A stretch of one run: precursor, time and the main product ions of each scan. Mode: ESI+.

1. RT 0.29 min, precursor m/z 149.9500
1. [82.9470, 4]
2. [84.9598, 6]
3. [87.0440, 3]
4. [97.0079, 3]
5. [99.0032, 15]
6. [100.0243, 5]
7. [105.0034, 3]
8. [105.0337, 3]
9. [105.9630, 100]
10. [122.0192, 47]
11. [123.9734, 2]
12. [128.0190, 10]
13. [132.0035, 8]
14. [146.0297, 2]

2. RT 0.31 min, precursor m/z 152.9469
1. [56.9653, 7]
2. [58.0656, 55]
3. [59.0734, 100]
4. [82.9335, 6]
5. [84.9598, 19]
6. [102.0219, 15]
7. [107.0010, 14]
8. [107.9600, 92]
9. [108.9610, 27]
10. [109.9588, 64]
11. [111.9682, 15]
12. [129.0203, 16]
13. [130.0166, 36]
14. [130.9816, 15]

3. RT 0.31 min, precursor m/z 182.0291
1. [72.9374, 6]
2. [90.9478, 4]
3. [111.9685, 2]
4. [113.9637, 62]
5. [116.9662, 12]
6. [130.9819, 18]
7. [131.9742, 30]
8. [141.9587, 11]
9. [144.9975, 14]
10. [156.9977, 8]
11. [158.0170, 4]
12. [159.0133, 100]
13. [159.9693, 14]
14. [160.0136, 4]

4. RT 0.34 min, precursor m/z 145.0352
1. [56.9653, 4]
2. [84.9599, 100]
3. [85.9632, 3]
4. [97.0077, 2]
5. [102.9703, 25]
6. [113.9638, 3]
7. [120.9809, 13]
8. [121.9662, 4]
9. [122.0193, 27]
10. [128.9510, 3]
11. [130.9820, 4]

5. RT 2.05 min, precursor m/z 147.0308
1. [72.0812, 9]
2. [84.9598, 25]
3. [86.9558, 3]
4. [88.9526, 52]
5. [97.0077, 28]
6. [105.9540, 4]
7. [106.9634, 12]
8. [120.0237, 4]
9. [122.0195, 19]
10. [123.0228, 5]
11. [123.9643, 25]
12. [124.0150, 100]
13. [130.0085, 5]
14. [142.0258, 14]

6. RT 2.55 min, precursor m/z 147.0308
1. [64.9277, 3]
2. [72.0812, 3]
3. [78.9974, 3]
4. [84.9598, 26]
5. [86.9559, 3]
6. [88.9526, 38]
7. [97.0075, 14]
8. [102.9703, 8]
9. [106.9634, 8]
10. [122.0195, 13]
11. [123.0229, 4]
12. [123.9646, 33]
13. [124.0149, 100]
14. [142.0255, 13]

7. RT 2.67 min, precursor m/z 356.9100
1. [68.0007, 5]
2. [90.9766, 100]
3. [98.8936, 7]
4. [126.8583, 7]
5. [220.9350, 43]
6. [288.9223, 12]

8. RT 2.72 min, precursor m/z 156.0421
1. [53.9395, 8]
2. [56.9652, 5]
3. [72.9374, 41]
4. [74.0966, 16]
5. [84.9598, 14]
6. [90.9479, 20]
7. [108.9582, 3]
8. [113.9637, 75]
9. [115.9642, 10]
10. [126.9554, 13]
11. [130.0629, 13]
12. [131.9743, 42]
13. [144.9663, 4]
14. [156.0422, 100]

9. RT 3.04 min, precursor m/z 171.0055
1. [99.0032, 12]
2. [122.0193, 62]
3. [125.9609, 5]
4. [130.0398, 5]
5. [130.9665, 9]
6. [132.0036, 20]
7. [148.9771, 18]
8. [150.0142, 100]

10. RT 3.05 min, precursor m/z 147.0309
1. [56.9653, 3]
2. [64.9279, 2]
3. [84.9597, 26]
4. [88.9527, 30]
5. [97.0075, 10]
6. [102.9701, 5]
7. [105.9540, 3]
8. [106.9630, 8]
9. [122.0190, 11]
10. [123.9643, 43]
11. [124.0149, 100]
12. [124.9732, 3]
13. [142.0258, 14]
14. [147.0309, 2]

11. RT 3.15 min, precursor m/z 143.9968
1. [56.9653, 7]
2. [70.0129, 4]
3. [79.0180, 32]
4. [84.9598, 100]
5. [88.0232, 19]
6. [97.0077, 2]
7. [102.9703, 25]
8. [120.0235, 3]
9. [120.9808, 12]
10. [121.9662, 4]
11. [122.0192, 23]

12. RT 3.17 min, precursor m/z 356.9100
1. [64.9775, 6]
2. [82.0916, 4]
3. [87.0556, 4]
4. [89.0597, 10]
5. [90.9767, 100]
6. [133.0855, 7]
7. [220.9347, 60]
8. [288.9218, 18]
9. [290.2180, 5]

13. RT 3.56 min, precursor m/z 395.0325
1. [349.0264, 7]
2. [352.0165, 4]
3. [367.0386, 72]
4. [368.0419, 6]
5. [370.0255, 10]
6. [385.0493, 100]
7. [386.0513, 9]
8. [390.0544, 3]
9. [395.0351, 3]

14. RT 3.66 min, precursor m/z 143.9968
1. [56.9652, 9]
2. [70.0129, 8]
3. [79.0180, 63]
4. [84.9598, 100]
5. [88.0232, 41]
6. [97.0076, 2]
7. [102.9703, 25]
8. [120.0235, 3]
9. [120.9808, 12]
10. [121.9661, 6]
11. [122.0192, 25]

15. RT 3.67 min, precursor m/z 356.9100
1. [52.0303, 2]
2. [90.9767, 100]
3. [93.9524, 2]
4. [150.0278, 3]
5. [220.9347, 56]
6. [288.9196, 21]

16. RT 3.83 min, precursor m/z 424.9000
1. [90.9767, 100]
2. [102.1311, 6]
3. [220.9346, 66]
4. [288.9222, 21]
5. [292.3459, 5]
6. [301.8838, 5]
7. [351.9279, 6]
8. [388.7834, 5]

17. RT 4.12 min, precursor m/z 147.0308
1. [64.9276, 10]
2. [83.0129, 7]
3. [84.9597, 25]
4. [88.9525, 21]
5. [92.0183, 4]
6. [97.0075, 8]
7. [102.9702, 5]
8. [105.9540, 5]
9. [106.9631, 3]
10. [122.0193, 13]
11. [123.0224, 3]
12. [123.9644, 58]
13. [124.0150, 100]
14. [142.0254, 13]

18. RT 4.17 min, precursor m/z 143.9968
1. [56.9653, 13]
2. [70.0128, 13]
3. [79.0181, 100]
4. [81.0145, 2]
5. [84.9598, 98]
6. [88.0232, 63]
7. [97.0284, 3]
8. [102.9702, 23]
9. [120.0237, 3]
10. [120.9809, 11]
11. [121.9662, 8]
12. [122.0193, 25]
13. [134.0125, 2]
14. [143.9973, 2]

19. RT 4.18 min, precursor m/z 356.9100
1. [90.9767, 100]
2. [220.9348, 61]
3. [220.9548, 3]
4. [288.9205, 16]

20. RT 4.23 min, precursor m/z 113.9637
1. [68.0500, 2]
2. [70.0655, 2]
3. [71.0294, 100]
4. [72.0811, 2]
5. [72.9374, 40]
6. [80.0346, 25]
7. [90.0007, 4]
8. [90.9478, 19]
9. [91.0010, 6]
10. [95.0605, 4]
11. [96.0807, 19]
12. [97.0650, 4]
13. [108.9583, 5]
14. [113.9636, 6]

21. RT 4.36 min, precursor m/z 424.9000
1. [50.8964, 3]
2. [67.8877, 4]
3. [90.9767, 100]
4. [136.0908, 3]
5. [204.8543, 3]
6. [206.0347, 4]
7. [220.9349, 61]
8. [228.1132, 3]
9. [288.9205, 34]
10. [419.3638, 3]

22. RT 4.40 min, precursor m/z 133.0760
1. [56.9653, 4]
2. [60.0448, 4]
3. [72.0809, 4]
4. [86.0965, 100]
5. [87.0999, 4]
6. [88.0225, 10]
7. [89.0018, 17]
8. [90.0008, 4]
9. [98.0072, 14]
10. [99.0033, 13]
11. [105.0697, 4]
12. [117.9593, 4]
13. [122.0192, 35]
14. [133.0759, 60]

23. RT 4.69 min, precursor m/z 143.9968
1. [56.9653, 12]
2. [70.0128, 12]
3. [79.0180, 100]
4. [81.0144, 2]
5. [84.9598, 71]
6. [88.0232, 65]
7. [97.0285, 3]
8. [102.9703, 17]
9. [120.9808, 9]
10. [121.9661, 8]
11. [122.0192, 17]

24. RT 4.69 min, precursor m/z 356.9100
1. [90.9767, 100]
2. [158.9642, 2]
3. [161.0056, 2]
4. [220.9347, 68]
5. [288.9228, 17]
6. [313.7458, 2]

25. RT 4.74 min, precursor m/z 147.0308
1. [64.9276, 11]
2. [84.9599, 29]
3. [86.0966, 4]
4. [88.9526, 17]
5. [92.0180, 4]
6. [97.0075, 6]
7. [105.9539, 10]
8. [120.9805, 4]
9. [122.0194, 14]
10. [123.0226, 5]
11. [123.9644, 92]
12. [124.0150, 100]
13. [142.0256, 16]
14. [147.0314, 5]

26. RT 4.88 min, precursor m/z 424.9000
1. [59.9915, 3]
2. [90.9766, 100]
3. [168.9248, 3]
4. [220.9349, 71]
5. [288.9216, 34]

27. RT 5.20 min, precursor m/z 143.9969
1. [56.9653, 11]
2. [70.0129, 13]
3. [79.0181, 100]
4. [81.0145, 2]
5. [84.9599, 56]
6. [88.0233, 69]
7. [97.0285, 3]
8. [102.9703, 15]
9. [120.9809, 7]
10. [121.9662, 13]
11. [122.0193, 12]

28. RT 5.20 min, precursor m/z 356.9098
1. [90.9767, 100]
2. [220.9348, 60]
3. [288.9221, 20]

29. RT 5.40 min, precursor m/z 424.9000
1. [90.9767, 100]
2. [158.9645, 3]
3. [220.9349, 74]
4. [241.8217, 2]
5. [288.9214, 38]

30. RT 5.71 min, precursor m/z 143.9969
1. [56.9653, 11]
2. [62.9294, 4]
3. [70.0129, 10]
4. [79.0181, 100]
5. [81.0145, 2]
6. [84.9598, 40]
7. [88.0232, 65]
8. [97.0284, 3]
9. [102.9703, 10]
10. [103.9556, 2]
11. [120.9809, 5]
12. [121.9662, 31]
13. [122.0192, 7]

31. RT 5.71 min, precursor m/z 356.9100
1. [90.9767, 100]
2. [158.9645, 2]
3. [220.9348, 58]
4. [288.9212, 18]

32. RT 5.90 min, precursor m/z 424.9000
1. [90.9767, 100]
2. [158.9643, 3]
3. [220.9348, 72]
4. [288.9215, 44]

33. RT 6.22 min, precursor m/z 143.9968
1. [56.9653, 11]
2. [62.9295, 5]
3. [70.0129, 12]
4. [79.0181, 100]
5. [84.9598, 25]
6. [88.0232, 72]
7. [97.0284, 4]
8. [102.9703, 6]
9. [103.9557, 2]
10. [120.9807, 3]
11. [121.9662, 31]
12. [122.0193, 4]

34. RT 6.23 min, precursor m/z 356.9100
1. [90.9766, 100]
2. [220.9348, 58]
3. [288.9219, 21]

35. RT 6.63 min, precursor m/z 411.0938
1. [62.9822, 5]
2. [77.0116, 6]
3. [80.9479, 11]
4. [90.9769, 12]
5. [129.9877, 12]
6. [140.0680, 9]
7. [248.0276, 6]
8. [399.1524, 7]
9. [411.0936, 100]

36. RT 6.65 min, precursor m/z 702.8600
1. [89.0594, 4]
2. [90.9766, 61]
3. [102.0307, 3]
4. [133.0857, 4]
5. [139.8236, 4]
6. [158.9642, 68]
7. [226.9515, 100]
8. [362.9278, 16]
9. [569.2285, 4]

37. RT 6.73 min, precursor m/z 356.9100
1. [90.9766, 100]
2. [220.9347, 64]
3. [288.9215, 21]

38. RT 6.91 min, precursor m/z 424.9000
1. [90.9767, 100]
2. [220.9347, 64]
3. [288.9214, 38]

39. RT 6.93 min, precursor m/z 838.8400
1. [90.9767, 38]
2. [148.1048, 4]
3. [158.9638, 44]
4. [199.9354, 4]
5. [226.9516, 100]
6. [267.7530, 4]
7. [270.9435, 4]
8. [303.2651, 4]
9. [362.9266, 8]
10. [430.9164, 5]
11. [438.8973, 4]
12. [455.9566, 4]
13. [474.4166, 4]
14. [715.9267, 5]

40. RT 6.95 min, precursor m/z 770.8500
1. [53.0211, 3]
2. [89.0596, 5]
3. [90.9765, 56]
4. [128.8498, 3]
5. [158.9639, 61]
6. [226.9514, 100]
7. [263.9328, 4]
8. [276.6926, 4]
9. [294.9384, 5]
10. [362.9259, 8]
11. [379.4498, 5]
12. [430.9163, 6]

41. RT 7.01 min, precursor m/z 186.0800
1. [84.9599, 100]
2. [88.0215, 10]
3. [102.9701, 28]
4. [116.9519, 9]
5. [117.9802, 23]
6. [118.9675, 22]
7. [119.9754, 61]
8. [126.0551, 10]
9. [134.9626, 8]
10. [135.0079, 10]
11. [143.9969, 7]
12. [162.0081, 18]
13. [163.9649, 8]
14. [186.0782, 46]

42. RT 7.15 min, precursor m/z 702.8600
1. [73.0286, 2]
2. [90.9767, 54]
3. [158.9642, 67]
4. [173.0326, 2]
5. [226.9516, 100]
6. [294.9395, 3]
7. [325.2983, 2]
8. [362.9269, 11]
9. [409.1185, 2]
10. [477.8974, 2]

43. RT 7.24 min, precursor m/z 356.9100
1. [90.9766, 100]
2. [220.9346, 64]
3. [288.9208, 20]

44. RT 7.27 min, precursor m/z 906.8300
1. [90.9765, 53]
2. [158.9641, 49]
3. [163.1288, 4]
4. [226.9515, 100]
5. [362.9253, 6]
6. [430.9107, 7]
7. [453.7167, 5]
8. [482.4079, 5]
9. [580.1486, 5]
10. [779.1688, 6]
11. [811.0469, 5]

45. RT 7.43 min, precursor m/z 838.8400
1. [90.9766, 44]
2. [97.9644, 2]
3. [122.0965, 3]
4. [158.9641, 48]
5. [226.9290, 3]
6. [226.9514, 100]
7. [294.9391, 4]
8. [362.9270, 16]
9. [411.3379, 3]
10. [430.9134, 10]
11. [509.6897, 3]
12. [622.9754, 3]
13. [673.3022, 3]
14. [784.7582, 3]

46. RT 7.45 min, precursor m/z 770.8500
1. [90.9766, 52]
2. [158.9642, 54]
3. [226.9516, 100]
4. [233.2632, 2]
5. [362.9255, 11]
6. [430.9129, 4]

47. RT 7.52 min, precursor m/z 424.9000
1. [90.9766, 100]
2. [158.9642, 2]
3. [220.9348, 69]
4. [288.9212, 27]

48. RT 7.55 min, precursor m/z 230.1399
1. [148.0873, 6]
2. [189.1131, 9]
3. [230.1402, 100]

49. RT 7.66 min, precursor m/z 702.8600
1. [90.9766, 48]
2. [158.9641, 56]
3. [226.9516, 100]
4. [294.9374, 4]
5. [362.9261, 11]

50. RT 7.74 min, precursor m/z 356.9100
1. [90.9767, 100]
2. [211.9402, 2]
3. [220.9349, 56]
4. [288.9214, 19]

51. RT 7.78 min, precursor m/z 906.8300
1. [90.9766, 40]
2. [158.9643, 53]
3. [226.9516, 100]
4. [362.9265, 14]
5. [430.9137, 4]
6. [674.2835, 4]
7. [785.8203, 3]

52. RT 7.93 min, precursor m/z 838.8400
1. [90.9767, 44]
2. [158.9642, 49]
3. [226.9516, 100]
4. [294.9363, 3]
5. [362.9265, 14]
6. [430.9135, 11]

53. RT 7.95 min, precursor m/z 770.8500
1. [90.9766, 41]
2. [158.9641, 59]
3. [226.9516, 100]
4. [362.9272, 20]
5. [430.9125, 6]

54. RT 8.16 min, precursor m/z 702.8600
1. [90.9766, 62]
2. [158.9641, 62]
3. [226.9516, 100]
4. [294.9382, 5]
5. [362.9267, 16]

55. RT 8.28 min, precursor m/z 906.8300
1. [90.9766, 40]
2. [158.9641, 63]
3. [175.8141, 2]
4. [217.9190, 2]
5. [226.9515, 100]
6. [362.9282, 11]
7. [430.9154, 11]
8. [475.7911, 2]
9. [577.8106, 3]

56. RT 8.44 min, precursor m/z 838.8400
1. [90.9766, 38]
2. [158.9642, 52]
3. [226.9516, 100]
4. [294.9385, 3]
5. [362.9259, 16]
6. [430.9129, 11]

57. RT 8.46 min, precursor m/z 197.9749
1. [62.9821, 100]
2. [129.9883, 54]

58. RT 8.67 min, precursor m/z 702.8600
1. [90.9767, 48]
2. [158.9642, 54]
3. [226.9517, 100]
4. [294.9392, 6]
5. [362.9273, 13]

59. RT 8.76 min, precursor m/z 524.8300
1. [166.0226, 6]
2. [169.1320, 6]
3. [178.2267, 7]
4. [184.8888, 100]
5. [205.7580, 7]
6. [208.9054, 7]
7. [252.8766, 80]
8. [303.6780, 6]
9. [320.8636, 47]
10. [321.8666, 8]

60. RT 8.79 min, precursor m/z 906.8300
1. [56.9088, 3]
2. [90.9767, 38]
3. [96.9458, 3]
4. [158.9643, 52]
5. [226.9518, 100]
6. [266.1645, 3]
7. [294.9385, 4]
8. [362.9254, 21]
9. [380.4209, 3]
10. [402.2395, 3]
11. [430.9152, 14]
12. [454.4516, 4]
13. [823.5694, 3]
14. [885.5975, 3]

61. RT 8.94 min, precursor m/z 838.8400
1. [90.9767, 32]
2. [158.9643, 51]
3. [226.9517, 100]
4. [294.9357, 3]
5. [347.4186, 2]
6. [360.4065, 3]
7. [362.9264, 20]
8. [430.9118, 8]
9. [718.1685, 2]

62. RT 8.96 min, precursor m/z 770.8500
1. [90.9766, 50]
2. [158.9641, 59]
3. [226.9516, 100]
4. [294.9371, 6]
5. [362.9264, 14]
6. [430.9136, 6]

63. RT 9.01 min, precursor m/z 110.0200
1. [69.0450, 9]
2. [72.9372, 3]
3. [77.9992, 3]
4. [86.0061, 3]
5. [87.0041, 100]
6. [88.0042, 17]
7. [93.0447, 3]
8. [96.0091, 14]
9. [97.0094, 11]

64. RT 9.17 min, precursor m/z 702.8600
1. [90.9766, 45]
2. [158.9642, 50]
3. [226.9517, 100]
4. [294.9367, 2]
5. [362.9254, 12]

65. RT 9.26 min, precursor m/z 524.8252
1. [83.9921, 5]
2. [184.8891, 100]
3. [252.8766, 77]
4. [319.8110, 7]
5. [320.8288, 6]
6. [320.8621, 45]
7. [444.4601, 6]
8. [444.5197, 7]
9. [510.0945, 6]

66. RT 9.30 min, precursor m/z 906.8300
1. [51.0099, 4]
2. [56.0537, 5]
3. [76.0729, 5]
4. [90.9766, 41]
5. [102.9205, 4]
6. [158.9642, 43]
7. [226.9514, 100]
8. [299.1573, 5]
9. [362.9272, 20]
10. [695.0164, 7]
11. [775.8866, 6]

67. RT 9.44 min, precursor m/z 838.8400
1. [58.0250, 4]
2. [90.9768, 30]
3. [158.9644, 51]
4. [226.9513, 100]
5. [261.2943, 5]
6. [294.9411, 7]
7. [362.9267, 18]
8. [430.9153, 6]
9. [503.9990, 6]
10. [526.9168, 6]

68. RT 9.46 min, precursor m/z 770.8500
1. [85.9504, 3]
2. [90.9766, 47]
3. [153.0830, 3]
4. [158.9642, 48]
5. [226.9290, 4]
6. [226.9515, 100]
7. [242.8120, 3]
8. [362.9276, 15]
9. [390.2064, 3]
10. [430.9118, 4]

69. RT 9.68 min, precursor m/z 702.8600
1. [90.9766, 55]
2. [135.0708, 3]
3. [158.9642, 61]
4. [197.9513, 4]
5. [226.9517, 100]
6. [362.9266, 16]
7. [443.1167, 4]
8. [488.2069, 3]

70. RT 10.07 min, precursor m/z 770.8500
1. [55.9270, 5]
2. [90.9767, 38]
3. [158.9638, 42]
4. [226.9515, 100]
5. [237.1988, 5]
6. [379.1954, 7]
7. [393.4129, 5]

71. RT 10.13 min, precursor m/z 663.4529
1. [57.0704, 24]
2. [62.9320, 6]
3. [207.1508, 7]
4. [220.8090, 6]
5. [327.0777, 14]
6. [383.1411, 44]
7. [384.1424, 9]
8. [439.2023, 67]
9. [495.2666, 100]
10. [496.2688, 11]
11. [511.7419, 6]
12. [551.3276, 46]
13. [607.3922, 12]

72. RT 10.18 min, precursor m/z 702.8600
1. [86.9116, 3]
2. [90.9766, 44]
3. [141.8306, 4]
4. [158.9641, 60]
5. [226.9517, 100]
6. [228.8659, 4]
7. [247.8271, 4]
8. [286.3157, 4]
9. [362.9272, 16]
10. [502.9063, 4]

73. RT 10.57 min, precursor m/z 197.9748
1. [62.9821, 93]
2. [71.0595, 5]
3. [90.9768, 6]
4. [129.9876, 100]

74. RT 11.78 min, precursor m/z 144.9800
1. [59.0608, 18]
2. [62.9294, 17]
3. [103.9555, 9]
4. [121.9661, 100]
5. [144.9822, 4]

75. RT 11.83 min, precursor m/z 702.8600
1. [90.9766, 57]
2. [158.9641, 62]
3. [226.9516, 100]
4. [227.9548, 2]
5. [294.9379, 4]
6. [362.9265, 14]
7. [430.9143, 2]

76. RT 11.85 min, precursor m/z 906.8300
1. [90.9766, 45]
2. [158.9641, 54]
3. [226.9516, 100]
4. [227.9553, 2]
5. [294.9384, 3]
6. [362.9267, 16]
7. [430.9139, 11]

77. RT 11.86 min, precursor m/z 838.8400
1. [90.9766, 41]
2. [158.9641, 49]
3. [226.9516, 100]
4. [294.9382, 4]
5. [362.9263, 18]
6. [430.9140, 11]

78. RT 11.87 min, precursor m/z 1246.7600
1. [90.9766, 29]
2. [129.9934, 3]
3. [158.9644, 37]
4. [226.9515, 100]
5. [362.9274, 12]
6. [396.2789, 4]
7. [430.9133, 4]
8. [962.2000, 3]

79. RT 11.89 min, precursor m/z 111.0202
1. [70.0654, 5]
2. [72.9374, 6]
3. [77.9988, 5]
4. [87.0041, 100]
5. [88.0043, 57]
6. [89.0019, 10]
7. [90.9478, 3]
8. [96.0093, 13]
9. [97.0095, 42]
10. [98.0072, 7]

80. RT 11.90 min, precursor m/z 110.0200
1. [72.9373, 3]
2. [77.9989, 5]
3. [86.0064, 4]
4. [87.0041, 100]
5. [88.0042, 10]
6. [90.9477, 2]
7. [96.0093, 12]
8. [97.0095, 7]

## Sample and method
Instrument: Q Exactive
Method: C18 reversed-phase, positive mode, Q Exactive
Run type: blank
Data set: SEED - Hyperbaric
Tags: stool
Repository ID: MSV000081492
